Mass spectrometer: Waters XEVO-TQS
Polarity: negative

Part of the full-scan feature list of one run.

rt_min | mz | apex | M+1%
0.22 | 119.073 | 3.4e6 | -
0.22 | 174.517 | 2.8e6 | -
0.22 | 77.073 | 2.0e6 | -
0.26 | 293.017 | 2.3e6 | -
0.26 | 256.847 | 2.1e6 | -
0.35 | 499.079 | 2.6e6 | -
0.35 | 311.262 | 2.3e6 | -
0.40 | 146.795 | 2.7e6 | -
0.40 | 231.943 | 1.9e6 | -
0.40 | 451.518 | 1.9e6 | -
0.44 | 61.451 | 3.9e6 | -
0.44 | 498.375 | 3.4e6 | -
0.44 | 179.639 | 2.4e6 | -
0.44 | 632.412 | 2.0e6 | -
0.48 | 171.572 | 4.2e6 | -
0.48 | 158.896 | 4.1e6 | -
0.48 | 158.639 | 4.0e6 | -
0.48 | 159.088 | 4.0e6 | -
0.48 | 158.575 | 3.8e6 | -
0.48 | 158.703 | 3.5e6 | -
0.48 | 116.448 | 3.2e6 | -
0.48 | 159.152 | 2.8e6 | -
0.48 | 117.281 | 2.4e6 | -
0.53 | 172.084 | 6.2e6 | -
0.53 | 171.956 | 6.0e6 | -
0.53 | 171.892 | 5.5e6 | -
0.53 | 171.636 | 4.6e6 | -
0.53 | 171.828 | 4.5e6 | -
0.53 | 158.960 | 4.2e6 | -
0.53 | 298.458 | 4.0e6 | -
0.53 | 170.740 | 2.7e6 | -
0.53 | 76.881 | 2.2e6 | -
0.57 | 62.219 | 9.6e6 | -
0.57 | 172.020 | 4.2e6 | -
0.57 | 159.216 | 3.7e6 | -
0.57 | 499.143 | 3.6e6 | -
0.57 | 117.217 | 3.5e6 | -
0.57 | 172.212 | 2.8e6 | -
0.57 | 451.454 | 2.7e6 | -
0.62 | 159.024 | 4.7e6 | -
0.62 | 171.380 | 2.3e6 | -
0.66 | 325.217 | 1.1e7 | -
0.66 | 325.281 | 9.3e6 | -
0.66 | 310.749 | 9.0e6 | -
0.66 | 324.769 | 9.0e6 | -
0.66 | 169.011 | 8.2e6 | -
0.66 | 338.981 | 8.1e6 | -
0.66 | 338.853 | 6.4e6 | -
0.66 | 169.139 | 6.3e6 | -
0.70 | 120.482 | 1.1e7 | -
0.70 | 282.582 | 8.8e6 | -
0.70 | 268.690 | 8.2e6 | -
0.70 | 284.502 | 6.7e6 | -
0.75 | 297.498 | 8.6e6 | -
0.75 | 200.765 | 5.5e6 | -
0.75 | 171.764 | 5.1e6 | -
0.75 | 172.148 | 3.4e6 | -
0.75 | 298.330 | 3.3e6 | -
0.75 | 200.701 | 3.0e6 | -
0.75 | 398.579 | 2.8e6 | -
0.79 | 182.199 | 3.7e6 | -
0.88 | 201.214 | 3.3e6 | -
0.88 | 179.831 | 3.2e6 | -
0.92 | 95.064 | 4.4e6 | -
0.92 | 61.451 | 4.3e6 | -
0.92 | 180.151 | 3.8e6 | -
0.92 | 498.823 | 3.7e6 | -
0.92 | 94.808 | 3.5e6 | -
0.92 | 201.086 | 3.2e6 | -
0.92 | 201.022 | 2.5e6 | -
0.97 | 158.960 | 2.4e6 | -
0.97 | 159.088 | 2.3e6 | -
1.01 | 128.741 | 6.6e6 | -
1.01 | 128.869 | 6.1e6 | -
1.01 | 128.613 | 4.9e6 | -
1.01 | 147.179 | 4.2e6 | -
1.01 | 235.016 | 3.1e6 | -
1.01 | 146.539 | 2.8e6 | -
1.01 | 129.381 | 2.5e6 | -
1.01 | 94.872 | 2.5e6 | -
1.01 | 256.655 | 2.4e6 | -
1.01 | 256.398 | 1.9e6 | -
1.05 | 129.125 | 8.8e6 | -
1.05 | 129.061 | 8.5e6 | -
1.05 | 128.997 | 7.8e6 | -
1.05 | 128.805 | 6.7e6 | -
1.05 | 128.933 | 6.5e6 | -
1.05 | 129.189 | 6.5e6 | -
1.05 | 129.253 | 5.6e6 | -
1.05 | 128.677 | 5.0e6 | -
1.05 | 129.317 | 3.8e6 | -
1.05 | 258.959 | 3.0e6 | -
1.05 | 259.023 | 2.7e6 | -
1.05 | 233.224 | 2.5e6 | -
1.05 | 235.144 | 2.2e6 | -
1.05 | 258.703 | 2.1e6 | -
1.10 | 241.226 | 8.3e6 | -
1.10 | 241.098 | 6.8e6 | -
1.10 | 240.522 | 4.9e6 | -
1.10 | 298.714 | 4.1e6 | -
1.10 | 233.160 | 3.6e6 | -
1.10 | 115.232 | 3.1e6 | -
1.10 | 158.703 | 3.0e6 | -
1.10 | 95.128 | 2.9e6 | -
1.10 | 256.590 | 2.4e6 | -
1.10 | 280.917 | 2.3e6 | -
1.10 | 268.754 | 2.1e6 | -
1.10 | 196.732 | 2.1e6 | -
1.10 | 477.635 | 2.1e6 | -
1.10 | 499.079 | 1.9e6 | -
1.14 | 62.155 | 1.0e7 | -
1.14 | 240.906 | 9.0e6 | -
1.14 | 241.034 | 8.3e6 | -
1.14 | 241.162 | 8.2e6 | -
1.14 | 240.970 | 8.1e6 | -
1.14 | 110.942 | 7.3e6 | -
1.14 | 61.515 | 6.9e6 | -
1.14 | 110.814 | 6.3e6 | -
1.14 | 241.290 | 5.6e6 | -
1.14 | 111.070 | 4.7e6 | -
1.14 | 115.168 | 4.3e6 | -
1.14 | 114.656 | 4.1e6 | -
1.14 | 450.878 | 3.4e6 | -
1.14 | 175.093 | 3.1e6 | -
1.14 | 116.512 | 3.1e6 | -
1.14 | 254.542 | 2.4e6 | -
1.14 | 155.118 | 2.4e6 | -
1.14 | 175.221 | 2.4e6 | -
1.14 | 200.637 | 2.3e6 | -
1.14 | 158.832 | 2.0e6 | -
1.14 | 242.378 | 2.0e6 | -
1.14 | 147.244 | 2.0e6 | -
1.14 | 168.691 | 1.9e6 | -
1.14 | 259.343 | 1.7e6 | -
1.19 | 111.262 | 6.2e6 | -
1.19 | 115.104 | 6.0e6 | -
1.19 | 115.040 | 5.7e6 | -
1.19 | 110.686 | 5.5e6 | -
1.19 | 116.640 | 4.2e6 | -
1.19 | 173.044 | 3.7e6 | -
1.19 | 284.310 | 3.4e6 | -
1.19 | 284.246 | 2.6e6 | -
1.19 | 280.853 | 2.1e6 | -
1.19 | 219.075 | 2.0e6 | -
1.23 | 114.976 | 5.0e6 | -
1.23 | 172.660 | 4.2e6 | -
1.23 | 259.087 | 3.0e6 | -
1.23 | 154.862 | 2.5e6 | -
1.23 | 218.051 | 2.3e6 | -
1.23 | 118.753 | 1.8e6 | -
1.27 | 227.206 | 4.2e6 | -
1.27 | 288.920 | 3.8e6 | -
1.27 | 179.895 | 3.6e6 | -
1.27 | 167.731 | 3.5e6 | -
1.27 | 141.353 | 3.1e6 | -
1.27 | 289.048 | 3.1e6 | -
1.27 | 174.837 | 3.0e6 | -
1.27 | 173.172 | 2.9e6 | -
1.27 | 76.625 | 2.6e6 | -
1.27 | 94.744 | 2.6e6 | -
1.27 | 256.718 | 2.5e6 | -
1.27 | 118.881 | 2.5e6 | -
1.27 | 299.162 | 2.4e6 | -
1.27 | 170.804 | 2.3e6 | -
1.32 | 135.463 | 6.4e6 | -
1.32 | 136.360 | 6.2e6 | -
1.32 | 91.863 | 4.0e6 | -
1.32 | 91.991 | 4.0e6 | -
1.32 | 226.886 | 3.5e6 | -
1.32 | 217.667 | 3.4e6 | -
1.32 | 217.859 | 3.1e6 | -
1.32 | 94.680 | 3.1e6 | -
1.32 | 218.179 | 2.7e6 | -
1.32 | 137.064 | 2.7e6 | -
1.32 | 311.133 | 2.7e6 | -
1.32 | 120.866 | 2.6e6 | -
1.32 | 284.502 | 2.3e6 | -
1.32 | 121.058 | 2.3e6 | -
1.32 | 311.198 | 2.2e6 | -
1.32 | 95.256 | 2.1e6 | -
1.36 | 135.591 | 1.0e7 | -
1.36 | 136.296 | 9.9e6 | -
1.36 | 135.527 | 9.6e6 | -
1.36 | 477.891 | 6.6e6 | -
1.36 | 91.799 | 5.2e6 | -
1.36 | 92.183 | 4.0e6 | -
1.36 | 92.247 | 3.9e6 | -
1.36 | 136.424 | 3.7e6 | -
1.36 | 174.965 | 3.4e6 | -
1.36 | 217.923 | 3.3e6 | -
1.36 | 180.279 | 3.2e6 | -
1.36 | 264.913 | 3.1e6 | -
1.36 | 136.936 | 3.0e6 | -
1.36 | 288.984 | 3.0e6 | -
1.36 | 256.270 | 2.9e6 | -
1.36 | 92.055 | 2.8e6 | -
1.36 | 262.864 | 2.7e6 | -
1.36 | 498.439 | 2.5e6 | -
1.36 | 217.475 | 2.5e6 | -
1.36 | 200.765 | 2.5e6 | -
